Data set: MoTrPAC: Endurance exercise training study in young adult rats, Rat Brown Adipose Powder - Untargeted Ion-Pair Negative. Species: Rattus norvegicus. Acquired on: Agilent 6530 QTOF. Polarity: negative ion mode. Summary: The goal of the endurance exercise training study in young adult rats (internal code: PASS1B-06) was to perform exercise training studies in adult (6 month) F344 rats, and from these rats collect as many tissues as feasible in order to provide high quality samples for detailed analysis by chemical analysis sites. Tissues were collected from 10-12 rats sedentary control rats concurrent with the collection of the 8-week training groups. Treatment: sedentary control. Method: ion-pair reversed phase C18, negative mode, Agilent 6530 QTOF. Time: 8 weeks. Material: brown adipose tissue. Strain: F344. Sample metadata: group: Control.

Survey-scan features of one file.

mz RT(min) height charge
310.203 0.33 1.6e4 1
649.032 1.06 6.8e4 -
141.022 1.11 3.7e5 1
598.972 1.11 2.5e5 1
680.980 1.11 2.2e5 1
582.997 1.11 2.2e5 1
418.987 1.11 1.9e5 1
778.957 1.11 1.9e5 1
500.992 1.11 1.8e5 1
403.012 1.11 1.7e5 1
762.983 1.11 1.7e5 1
614.946 1.11 1.7e5 1
516.966 1.11 1.6e5 1
665.003 1.11 1.5e5 1
321.007 1.11 1.5e5 1
794.932 1.11 1.4e5 1
860.963 1.11 1.4e5 1
876.937 1.11 1.3e5 1
305.032 1.11 1.2e5 -
958.943 1.11 1.1e5 1
712.926 1.11 1.1e5 1
434.961 1.11 1.0e5 1
567.023 1.11 9.4e4 -
942.968 1.11 9.4e4 1
844.988 1.11 9.4e4 1
747.008 1.11 8.7e4 1
974.917 1.11 8.3e4 1
336.981 1.11 8.1e4 1
223.027 1.11 7.8e4 -
1040.948 1.11 7.7e4 1
892.911 1.11 7.6e4 1
1056.923 1.11 6.7e4 1
532.940 1.11 6.7e4 1
698.951 1.11 6.6e4 -
156.996 1.11 6.3e4 1
810.906 1.11 6.2e4 1
1024.973 1.11 5.7e4 1
926.993 1.11 5.7e4 1
630.921 1.11 5.1e4 1
1138.928 1.11 5.0e4 1
239.001 1.11 4.7e4 1
1072.897 1.11 4.7e4 1
1122.953 1.11 4.6e4 1
990.892 1.11 4.2e4 1
1154.902 1.11 4.1e4 1
697.955 1.11 3.7e4 -
1106.977 1.11 3.3e4 1
1008.998 1.11 3.0e4 -
728.900 1.11 2.9e4 1
908.886 1.11 2.8e4 1
1170.877 1.11 2.2e4 -
1088.872 1.11 2.2e4 -
450.935 1.11 2.0e4 -
352.955 1.11 1.8e4 -
1188.978 1.11 1.7e4 -
826.881 1.11 1.7e4 -
1006.866 1.11 1.5e4 -
59.016 1.13 6.5e4 -
239.122 1.13 2.1e4 -
1091.001 1.13 1.6e4 -
486.021 1.13 1.6e4 -
220.119 1.21 1.3e5 -
146.082 1.21 4.5e4 -
179.056 1.21 2.8e4 -
145.062 1.23 7.8e4 -
285.112 1.23 5.0e4 -
104.035 1.23 2.7e4 -
316.117 1.23 2.5e4 -
214.049 1.23 1.9e4 -
410.128 1.24 1.3e5 -
660.157 1.24 8.5e4 1
381.111 1.24 7.6e4 -
785.173 1.24 6.0e4 -
910.187 1.24 5.5e4 -
1035.202 1.24 4.3e4 1
1160.216 1.24 4.0e4 1
535.142 1.24 1.9e4 -
912.186 1.24 1.8e4 -
787.171 1.24 1.7e4 -
1167.290 1.24 1.6e4 -
874.096 1.26 2.0e5 1
749.081 1.26 1.8e5 1
624.067 1.26 1.4e5 1
999.111 1.26 1.4e5 1
1124.125 1.26 1.2e5 1
249.022 1.28 2.7e5 1
499.052 1.28 2.0e5 1
79.958 1.28 4.0e4 -
1131.195 1.28 3.8e4 -
1006.180 1.28 3.2e4 -
1133.196 1.28 1.6e4 1
991.174 1.28 1.6e4 -
866.159 1.28 1.5e4 1
124.008 1.29 4.6e5 1
630.121 1.29 1.3e5 -
880.150 1.29 9.5e4 -
755.135 1.29 8.3e4 -
1005.164 1.29 5.4e4 -
364.092 1.29 3.1e4 -
632.120 1.29 3.1e4 -
1011.219 1.29 2.5e4 1
757.136 1.29 2.4e4 -
374.037 1.29 2.0e4 -
1137.245 1.29 1.6e4 -
505.106 1.31 1.3e5 -
636.176 1.31 1.1e5 -
886.205 1.31 6.9e4 1
892.261 1.31 4.9e4 -
761.190 1.31 4.1e4 1
380.092 1.31 2.9e4 -
507.105 1.31 2.1e4 -
466.123 1.31 1.5e4 -
779.354 1.33 7.6e4 -
511.160 1.33 6.8e4 1
898.315 1.33 1.9e4 -
773.300 1.33 1.7e4 -
767.245 1.33 1.5e4 -
88.042 1.34 6.5e4 -
130.063 1.34 5.5e4 -
452.137 1.34 4.8e4 -
367.107 1.34 4.3e4 -
397.118 1.34 3.9e4 -
851.400 1.34 3.8e4 -
427.127 1.34 2.7e4 -
589.262 1.34 2.1e4 -
353.097 1.36 3.9e4 1
228.082 1.38 3.7e4 1
457.170 1.38 3.7e4 -
125.019 1.38 3.6e4 -
369.101 1.41 2.4e4 -
78.960 1.41 1.5e4 -
140.012 1.43 5.1e4 -
323.078 1.43 1.6e4 1
116.072 1.44 4.4e4 1
111.020 1.74 2.5e4 1
148.043 1.81 3.2e4 1
319.076 1.81 1.9e4 1
306.033 1.81 1.5e4 1
230.047 1.83 1.7e4 1
375.134 1.83 1.5e4 1
141.017 1.89 1.8e4 1
234.976 1.99 1.7e4 -
217.003 2.01 3.0e4 1
135.031 2.06 2.1e4 1
180.066 2.21 5.6e4 1
333.143 2.21 2.4e4 1
283.164 2.21 2.1e4 1
325.041 2.28 1.7e4 1
151.026 2.31 7.6e4 1
288.077 2.36 1.9e4 1
441.153 2.36 1.4e4 1
130.087 2.39 5.8e4 1
436.242 2.39 4.2e4 1
359.150 2.39 2.6e4 1
583.300 2.39 2.5e4 1
448.196 2.39 2.4e4 1
589.318 2.39 2.2e4 1
289.184 2.39 2.1e4 1
512.226 2.39 1.9e4 1
124.007 2.39 1.9e4 -
365.168 2.39 1.8e4 1
601.272 2.39 1.6e4 1
374.157 2.41 1.1e5 1
283.164 2.41 8.1e4 1
430.223 2.41 3.8e4 1
380.176 2.41 1.6e4 1
243.062 2.43 1.0e5 1
130.944 2.43 1.8e4 1
396.139 2.44 1.8e4 -
116.929 2.46 1.2e5 -
212.090 2.46 1.8e4 1
117.929 2.48 1.5e4 -
217.003 2.64 2.8e4 1
234.976 2.64 1.5e4 -
980.017 2.99 3.6e5 1
1037.931 2.99 1.3e5 1
982.002 2.99 4.8e4 1
1051.947 2.99 2.2e4 1
267.073 3.67 2.1e4 1
146.046 3.77 5.7e4 1
183.971 3.79 2.6e4 1
245.971 3.79 2.6e4 1
331.047 3.79 2.3e4 1
315.081 3.81 3.4e4 1
116.929 3.92 4.8e4 -
267.073 3.92 2.5e4 1
217.003 4.01 1.6e4 1
167.021 4.45 4.1e4 1
183.016 4.49 2.3e4 1
165.005 4.50 1.5e4 -
164.072 4.74 2.4e4 1
351.133 4.74 1.6e4 1
442.083 4.74 1.5e4 1
547.121 5.02 7.7e4 1
487.100 5.02 6.5e4 1
605.036 5.02 2.0e4 1
428.027 5.02 1.9e4 1
217.003 5.14 1.5e4 1
425.080 5.20 5.5e4 1
291.989 5.32 1.5e4 -
